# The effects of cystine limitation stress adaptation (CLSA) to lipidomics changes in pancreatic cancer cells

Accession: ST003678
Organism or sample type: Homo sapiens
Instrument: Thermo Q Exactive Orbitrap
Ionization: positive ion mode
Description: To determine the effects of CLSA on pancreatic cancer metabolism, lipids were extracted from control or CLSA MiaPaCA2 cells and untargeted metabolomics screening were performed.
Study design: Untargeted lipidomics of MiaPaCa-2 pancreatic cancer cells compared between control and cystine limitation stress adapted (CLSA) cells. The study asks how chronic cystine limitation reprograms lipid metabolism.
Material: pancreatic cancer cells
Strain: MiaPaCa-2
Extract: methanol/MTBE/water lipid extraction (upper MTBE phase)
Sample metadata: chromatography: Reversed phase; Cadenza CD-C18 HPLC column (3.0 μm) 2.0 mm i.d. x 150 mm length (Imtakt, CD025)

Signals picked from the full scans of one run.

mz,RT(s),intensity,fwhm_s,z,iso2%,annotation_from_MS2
418.2800,609,6.0e6,453,1,-,C21H40NO7+
284.2948,616,2.0e7,15,1,3,
385.4152,616,8.3e6,15,1,4,
310.3104,629,7.3e6,16,1,-,
310.3103,664,6.7e6,17,1,-,
391.2842,668,6.8e8,11,1,4,
492.4049,668,2.9e8,15,1,6,
450.3578,668,1.0e8,15,1,5,
464.3736,668,7.5e7,15,1,4,C28H50NO4+
798.5879,668,7.2e7,11,1,17,
149.0233,668,4.4e7,11,1,-,
436.3422,668,2.4e7,15,1,-,C26H46NO4+
803.5432,668,2.3e7,11,1,15,
413.2660,668,1.3e7,15,1,-,
279.1590,668,6.4e6,13,1,-,
882.6817,668,6.2e6,13,1,23,
429.2399,668,6.0e6,11,1,-,
478.3893,669,1.3e8,15,1,6,C29H52NO4+
449.3375,669,1.3e7,11,1,-,
408.3109,669,1.0e7,11,1,-,
819.5171,669,6.0e6,11,1,12,
472.4363,684,6.2e7,13,1,5,C28H58NO4+
388.3422,684,4.4e7,13,1,4,C22H46NO4+
430.3892,684,2.3e7,13,1,-,
458.4206,684,2.2e7,13,1,-,C27H56NO4+
371.3156,684,2.2e7,11,1,-,Di(2-ethylhexyl) adipate; C22H42O4 [M+H]+
444.4049,684,1.8e7,13,1,-,
540.4262,684,6.3e6,13,1,-,
144.1747,700,6.7e6,43,-,-,C9H22N+
376.3421,713,8.6e7,11,1,-,C21H46NO4+
381.2974,713,5.6e7,11,1,3,
401.3414,713,3.2e7,11,1,-,C27H45O2+
739.6060,713,2.0e7,11,1,10,
359.3155,713,1.7e7,11,1,-,MG 18:0; C21H42O4 [M+H]+
144.1748,726,6.5e6,9,-,-,
418.2798,730,6.0e6,322,-,-,C21H40NO7+
144.1747,754,7.5e6,29,-,-,C9H22N+
520.4364,769,1.1e7,27,1,6,C32H58NO4+
419.3155,769,6.9e6,27,1,5,
494.3605,784,9.0e6,12,1,-,
312.3259,797,3.6e7,9,1,-,
413.4465,797,2.1e7,9,1,-,
399.4309,797,1.3e7,9,1,-,
144.1747,803,7.6e6,53,-,-,C9H22N+
585.2403,812,9.9e6,9,-,-,
338.3415,815,8.6e7,12,1,3,
355.3682,815,1.9e7,12,1,-,
396.3948,815,6.1e6,8,-,-,C24H50N3O+
439.4622,818,1.7e7,11,1,-,
425.4464,818,7.2e6,11,1,-,
397.4152,818,6.5e6,11,-,-,
144.1747,832,7.8e6,27,-,-,C9H22N+
340.3573,843,9.7e6,10,1,-,C22H46NO+
736.5122,843,5.9e6,11,1,-,
429.3722,904,1.3e7,10,1,-,C29H49O2+
548.5027,904,1.0e7,10,1,-,
548.4672,906,1.2e7,11,1,-,C34H62NO4+
776.5788,912,1.3e7,13,1,14,
187.2249,913,6.3e6,381,-,-,
394.3463,928,1.4e8,11,1,4,
878.5682,928,7.7e6,11,1,-,
778.5368,928,6.8e6,11,1,20,
613.2708,937,1.7e7,13,1,-,
697.3645,937,6.0e6,10,-,-,
754.5370,946,7.7e6,11,1,-,
186.2216,954,4.6e7,454,-,-,
854.5681,958,2.8e7,11,1,14,PC 42:10; C50H80NO8P [M+H]+
804.5525,963,2.8e7,18,1,15,C46H78NO8P [M+H]+
778.5369,965,1.2e7,12,1,-,
880.5836,965,1.0e7,9,1,24,
750.5635,972,1.0e7,11,1,-,
383.3303,982,1.1e7,13,1,-,C27H43O+
144.1746,982,8.3e6,41,-,-,C9H22N+
830.5684,988,3.9e7,16,1,16,
762.5059,992,9.3e6,12,1,-,C43H73NO8P+
678.5063,995,1.2e8,13,1,9,C36H72NO8P [M+H]+
856.5842,995,2.8e7,13,1,16,PC 42:9; C50H82NO8P [M+H]+
675.5430,998,9.6e7,13,1,9,SM 32:1;O2; C37H75N2O6P [M+H]+
754.5374,998,3.5e7,13,1,12,
704.5218,999,2.1e8,10,1,10,C38H75NO8P+
780.5531,999,8.8e7,10,1,13,
730.5374,1004,2.6e8,11,1,11,
701.5585,1005,1.4e8,11,1,11,SM 34:2;O2; C39H77N2O6P [M+H]+
144.1747,1011,7.2e6,22,-,-,C9H22N+
536.1654,1013,7.6e6,13,1,-,
806.5694,1018,7.1e7,27,1,15,C46H81NO8P+
818.5693,1018,8.8e6,17,1,20,C47H81NO8P+
832.5852,1021,2.9e7,13,1,15,
792.5538,1021,1.0e7,10,1,-,
756.5538,1023,2.9e8,10,1,12,
738.5072,1023,3.3e7,10,1,11,
702.5630,1025,8.5e6,12,1,-,
834.5282,1025,6.5e6,12,1,13,
688.4915,1028,1.5e7,12,1,9,
808.5139,1028,5.9e6,10,1,-,
780.5538,1035,1.2e8,10,1,-,
882.6008,1035,6.9e6,13,1,15,
782.5692,1041,1.5e8,18,1,14,
832.5851,1041,3.1e7,12,1,16,PC 40:7; C48H82NO8P [M+H]+
764.5228,1041,1.4e7,10,1,-,
